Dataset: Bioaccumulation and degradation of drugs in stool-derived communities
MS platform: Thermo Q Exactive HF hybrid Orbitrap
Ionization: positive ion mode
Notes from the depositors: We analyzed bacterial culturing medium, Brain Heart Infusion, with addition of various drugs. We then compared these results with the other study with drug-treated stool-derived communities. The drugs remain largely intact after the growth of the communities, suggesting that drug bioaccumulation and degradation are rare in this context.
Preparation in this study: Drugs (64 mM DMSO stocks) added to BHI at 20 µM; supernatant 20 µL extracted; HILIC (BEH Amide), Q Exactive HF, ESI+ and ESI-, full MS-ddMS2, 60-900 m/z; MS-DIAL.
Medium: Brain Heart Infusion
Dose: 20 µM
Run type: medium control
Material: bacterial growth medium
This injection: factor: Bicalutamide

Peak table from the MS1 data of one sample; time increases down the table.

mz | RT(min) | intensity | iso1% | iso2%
115.0869 | 1.39 | 8.9e5 | - | -
142.0976 | 1.39 | 8.1e5 | - | -
273.1599 | 1.39 | 5.1e5 | - | -
143.0817 | 1.39 | 4.3e5 | - | -
255.1341 | 1.39 | 4.3e5 | - | -
232.1190 | 1.39 | 4.0e5 | - | -
268.1451 | 1.39 | 3.5e5 | - | -
72.0813 | 1.40 | 2.2e6 | - | -
322.0488 | 1.40 | 1.3e6 | 20 | -
507.1177 | 1.40 | 6.5e5 | 23 | -
197.0923 | 1.41 | 1.1e6 | - | -
492.1182 | 1.41 | 1.0e6 | 25 | -
397.2449 | 1.41 | 9.2e5 | - | -
193.1337 | 1.41 | 9.1e5 | - | -
195.0766 | 1.42 | 4.5e6 | 11 | -
190.1075 | 1.42 | 1.6e6 | - | -
316.1295 | 1.42 | 1.6e6 | - | -
263.1505 | 1.42 | 6.6e5 | - | -
172.0969 | 1.42 | 6.4e5 | - | -
250.0591 | 1.42 | 7.5e5 | - | -
445.1811 | 1.42 | 4.9e5 | - | -
537.5359 | 1.42 | 4.3e5 | - | -
125.0712 | 1.44 | 4.1e6 | - | -
246.1126 | 1.44 | 1.2e6 | 17 | -
127.0616 | 1.44 | 7.1e5 | - | -
435.2217 | 1.44 | 1.5e6 | - | -
128.0821 | 1.45 | 3.0e6 | - | -
215.1026 | 1.45 | 1.6e6 | 13 | -
222.0874 | 1.45 | 5.3e5 | - | -
110.0352 | 1.46 | 1.0e6 | - | -
127.0616 | 1.46 | 7.9e5 | - | -
214.1078 | 1.46 | 5.8e5 | - | -
299.0326 | 1.46 | 4.0e5 | - | -
315.1559 | 1.46 | 3.5e5 | - | -
312.0279 | 1.47 | 9.8e5 | - | -
430.2668 | 1.47 | 5.8e5 | 22 | -
413.2398 | 1.48 | 1.8e6 | - | -
225.1599 | 1.48 | 1.1e6 | - | -
395.1597 | 1.48 | 6.0e5 | - | -
390.2025 | 1.48 | 5.0e5 | - | -
218.1025 | 1.48 | 4.0e6 | 10 | -
104.1073 | 1.48 | 2.9e6 | - | -
240.0843 | 1.48 | 5.6e5 | - | -
417.1416 | 1.48 | 3.8e5 | - | -
200.0919 | 1.49 | 1.3e6 | 10 | -
206.0459 | 1.50 | 1.8e6 | - | -
178.0976 | 1.50 | 1.3e6 | - | -
248.1025 | 1.50 | 1.2e6 | - | -
222.0198 | 1.50 | 1.0e6 | - | -
186.0761 | 1.50 | 5.9e5 | - | -
105.0701 | 1.52 | 1.5e6 | - | -
307.1501 | 1.52 | 5.4e5 | - | -
312.1344 | 1.53 | 2.1e6 | - | -
185.0672 | 1.53 | 1.7e6 | 17 | -
267.0775 | 1.53 | 1.2e6 | 10 | -
127.0392 | 1.53 | 1.1e6 | - | -
218.0847 | 1.53 | 8.7e5 | - | -
572.3083 | 1.53 | 7.0e5 | - | -
104.1073 | 1.53 | 3.9e6 | 6 | -
154.0864 | 1.53 | 2.7e6 | - | -
118.0654 | 1.53 | 1.7e6 | - | -
181.0609 | 1.53 | 1.3e6 | - | -
198.0875 | 1.53 | 7.1e5 | - | -
267.1453 | 1.54 | 2.6e6 | 14 | -
118.1229 | 1.54 | 1.6e6 | - | -
142.1228 | 1.54 | 1.1e6 | - | -
125.0905 | 1.54 | 7.9e5 | - | -
183.0766 | 1.54 | 5.4e5 | - | -
450.1343 | 1.54 | 3.6e5 | - | -
86.0969 | 1.55 | 3.3e6 | - | -
426.1906 | 1.55 | 6.9e5 | 23 | -
130.0864 | 1.55 | 4.0e6 | 5 | -
186.0597 | 1.55 | 1.4e6 | - | -
181.0972 | 1.55 | 1.3e6 | 15 | -
229.1223 | 1.55 | 9.9e5 | - | -
287.1638 | 1.55 | 6.3e5 | - | -
154.0500 | 1.55 | 4.9e5 | - | -
94.0655 | 1.56 | 3.0e6 | - | -
154.0976 | 1.56 | 1.9e6 | 9 | -
290.1534 | 1.56 | 1.6e6 | - | -
332.2003 | 1.56 | 9.4e5 | 21 | -
305.1530 | 1.56 | 5.7e5 | - | -
134.0966 | 1.56 | 5.3e5 | - | -
61.2732 | 1.56 | 3.7e5 | - | -
366.1848 | 1.57 | 8.3e5 | 38 | -
248.1128 | 1.57 | 5.4e5 | - | -
191.0486 | 1.57 | 3.0e6 | - | -
145.0761 | 1.57 | 1.5e6 | - | -
144.1020 | 1.57 | 1.0e6 | - | -
130.1228 | 1.57 | 9.9e5 | - | -
228.1344 | 1.57 | 5.9e5 | - | -
204.0868 | 1.57 | 4.5e5 | - | -
71.0861 | 1.57 | 4.3e5 | - | -
273.1236 | 1.57 | 4.3e5 | - | -
202.1803 | 1.57 | 4.2e5 | - | -
558.2925 | 1.57 | 3.7e5 | - | -
323.1241 | 1.57 | 3.6e5 | - | -
121.0763 | 1.58 | 2.0e6 | 10 | -
101.1077 | 1.58 | 1.2e6 | - | -
230.0483 | 1.58 | 1.1e6 | - | -
150.0915 | 1.58 | 8.0e5 | - | -
239.1755 | 1.58 | 7.1e5 | - | -
181.9884 | 1.58 | 4.9e5 | - | -
228.1960 | 1.58 | 3.5e5 | - | -
237.1599 | 1.59 | 1.9e6 | 15 | -
98.0968 | 1.59 | 1.3e6 | - | -
138.0915 | 1.59 | 1.1e6 | - | -
225.1235 | 1.59 | 8.5e5 | - | -
224.9958 | 1.59 | 4.6e5 | - | -
195.1230 | 1.59 | 3.8e5 | - | -
192.1496 | 1.59 | 3.4e5 | - | -
380.1501 | 1.59 | 1.4e6 | 21 | -
259.1442 | 1.59 | 7.2e5 | 21 | -
361.1732 | 1.59 | 6.5e5 | - | -
235.1079 | 1.59 | 4.0e5 | - | -
256.1181 | 1.59 | 3.4e5 | - | -
148.0969 | 1.60 | 3.7e6 | - | -
211.1078 | 1.60 | 1.7e6 | - | -
250.1287 | 1.60 | 4.0e5 | - | -
195.1493 | 1.61 | 1.6e6 | 19 | -
623.3403 | 1.61 | 7.8e5 | - | -
89.0601 | 1.61 | 5.1e5 | - | -
201.0871 | 1.61 | 3.9e5 | - | -
396.1993 | 1.61 | 3.7e5 | - | -
383.1676 | 1.61 | 3.5e5 | - | -
423.1321 | 1.61 | 3.4e5 | - | -
136.0569 | 1.61 | 2.7e6 | - | -
141.1023 | 1.61 | 2.5e6 | 11 | -
417.0958 | 1.61 | 8.4e5 | - | -
257.1284 | 1.61 | 8.3e5 | - | -
331.2245 | 1.62 | 3.5e5 | - | -
185.0922 | 1.63 | 5.9e5 | - | -
135.6176 | 1.63 | 4.8e5 | - | -
432.1077 | 1.63 | 3.5e5 | - | -
60.0450 | 1.64 | 3.7e6 | - | -
463.2416 | 1.64 | 2.1e6 | 29 | -
140.0820 | 1.64 | 2.0e6 | - | -
315.1453 | 1.64 | 1.4e6 | - | -
570.3138 | 1.64 | 1.2e6 | 40 | -
119.0354 | 1.64 | 1.0e6 | - | -
232.1447 | 1.64 | 1.0e6 | - | -
209.1286 | 1.64 | 1.0e6 | - | -
316.1500 | 1.64 | 5.9e5 | - | -
117.0661 | 1.64 | 5.8e5 | - | -
350.1693 | 1.64 | 4.8e5 | - | -
236.1647 | 1.64 | 4.8e5 | - | -
373.2449 | 1.64 | 4.5e5 | - | -
215.9956 | 1.64 | 4.2e5 | - | -
345.2135 | 1.64 | 4.1e5 | - | -
353.1568 | 1.64 | 3.4e5 | - | -
166.0726 | 1.64 | 3.4e5 | - | -
195.1130 | 1.64 | 2.5e6 | 9 | -
165.1024 | 1.64 | 1.7e6 | - | -
338.0798 | 1.64 | 1.4e6 | - | -
227.1503 | 1.64 | 1.3e6 | - | -
212.1282 | 1.64 | 1.3e6 | - | -
277.0134 | 1.64 | 1.0e6 | - | -
155.1180 | 1.64 | 9.3e5 | - | -
343.0589 | 1.64 | 9.3e5 | - | -
374.1746 | 1.64 | 8.7e5 | - | -
235.9867 | 1.64 | 8.4e5 | - | -
364.2232 | 1.64 | 7.1e5 | - | -
202.1228 | 1.64 | 6.8e5 | - | -
439.2556 | 1.64 | 6.5e5 | - | -
376.1869 | 1.64 | 6.5e5 | - | -
230.1401 | 1.64 | 6.1e5 | - | -
265.1175 | 1.64 | 5.6e5 | - | -
189.1136 | 1.64 | 5.3e5 | - | -
288.1919 | 1.64 | 5.2e5 | - | -
536.3083 | 1.64 | 4.9e5 | - | -
301.1875 | 1.64 | 4.3e5 | - | -
592.2952 | 1.64 | 4.3e5 | - | -
449.2759 | 1.64 | 4.2e5 | - | -
176.1071 | 1.64 | 4.2e5 | - | -
293.1473 | 1.64 | 3.8e5 | - | -
98.0717 | 1.64 | 3.8e5 | - | -
168.1021 | 1.64 | 3.6e5 | - | -
450.1984 | 1.64 | 3.3e5 | - | -
199.1442 | 1.64 | 3.3e5 | - | -
202.1439 | 1.64 | 3.3e5 | - | -
354.1345 | 1.65 | 3.0e6 | 17 | -
84.0812 | 1.65 | 2.7e6 | - | -
507.2431 | 1.65 | 1.9e6 | 25 | -
428.2145 | 1.65 | 1.5e6 | 29 | -
360.2132 | 1.65 | 8.2e5 | - | -
384.0854 | 1.65 | 7.0e5 | - | -
60.7829 | 1.65 | 6.4e5 | - | -
115.0868 | 1.65 | 6.2e5 | - | -
158.0926 | 1.65 | 5.9e5 | - | -
103.0546 | 1.65 | 5.8e5 | - | -
539.1801 | 1.65 | 5.8e5 | - | -
538.3236 | 1.65 | 4.6e5 | - | -
287.0699 | 1.65 | 4.3e5 | - | -
60.7838 | 1.65 | 4.1e5 | - | -
146.0966 | 1.65 | 3.9e5 | - | -
315.1706 | 1.65 | 3.7e5 | - | -
379.1067 | 1.65 | 3.5e5 | - | -
302.5213 | 1.65 | 3.4e5 | - | -
284.1606 | 1.66 | 9.0e5 | - | -
116.1073 | 1.66 | 6.1e5 | - | -
